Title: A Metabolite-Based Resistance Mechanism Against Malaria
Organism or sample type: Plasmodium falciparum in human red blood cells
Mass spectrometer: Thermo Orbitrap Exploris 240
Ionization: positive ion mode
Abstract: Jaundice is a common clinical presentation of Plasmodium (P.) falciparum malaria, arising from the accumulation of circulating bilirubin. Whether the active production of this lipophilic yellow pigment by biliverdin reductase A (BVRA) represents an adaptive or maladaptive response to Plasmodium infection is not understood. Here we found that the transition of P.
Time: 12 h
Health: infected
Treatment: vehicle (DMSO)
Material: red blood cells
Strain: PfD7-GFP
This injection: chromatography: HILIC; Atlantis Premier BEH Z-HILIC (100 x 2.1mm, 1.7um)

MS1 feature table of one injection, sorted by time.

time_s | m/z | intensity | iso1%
333 | 132.1099 | 5.9e4 | -
334 | 175.0863 | 1.5e5 | -
334 | 447.2020 | 9.3e4 | -
334 | 80.0493 | 6.5e4 | -
335 | 138.1155 | 1.6e5 | -
335 | 319.1157 | 9.1e4 | -
336 | 69.0698 | 1.7e5 | -
336 | 133.0987 | 1.6e5 | -
336 | 222.0889 | 8.5e4 | -
336 | 836.2599 | 8.2e4 | 49
337 | 92.1100 | 5.0e5 | -
337 | 265.1020 | 7.8e4 | -
337 | 281.0295 | 6.6e4 | -
338 | 176.1278 | 4.9e5 | -
338 | 259.0476 | 6.9e4 | -
339 | 74.0963 | 5.5e5 | -
339 | 408.2058 | 3.4e5 | 20
339 | 122.0710 | 2.7e5 | 8
339 | 447.2555 | 1.5e5 | 22
339 | 266.1085 | 1.1e5 | -
340 | 759.2698 | 1.9e5 | -
341 | 279.1336 | 1.4e5 | -
342 | 76.0392 | 2.4e5 | -
342 | 145.0987 | 2.0e5 | -
342 | 265.1040 | 7.3e4 | -
343 | 188.1391 | 3.9e5 | 13
343 | 188.0703 | 3.6e5 | -
343 | 116.0704 | 1.2e5 | -
343 | 309.1183 | 1.1e5 | -
343 | 760.2731 | 8.7e4 | -
343 | 194.1172 | 1.8e5 | -
343 | 166.0836 | 1.6e5 | -
343 | 267.1270 | 6.6e4 | -
344 | 265.1220 | 5.8e4 | -
345 | 144.0987 | 2.3e5 | -
345 | 76.0391 | 2.0e5 | -
345 | 374.3007 | 6.2e4 | -
346 | 276.1008 | 4.5e5 | 23
346 | 195.1224 | 2.9e5 | -
346 | 194.1172 | 2.3e5 | -
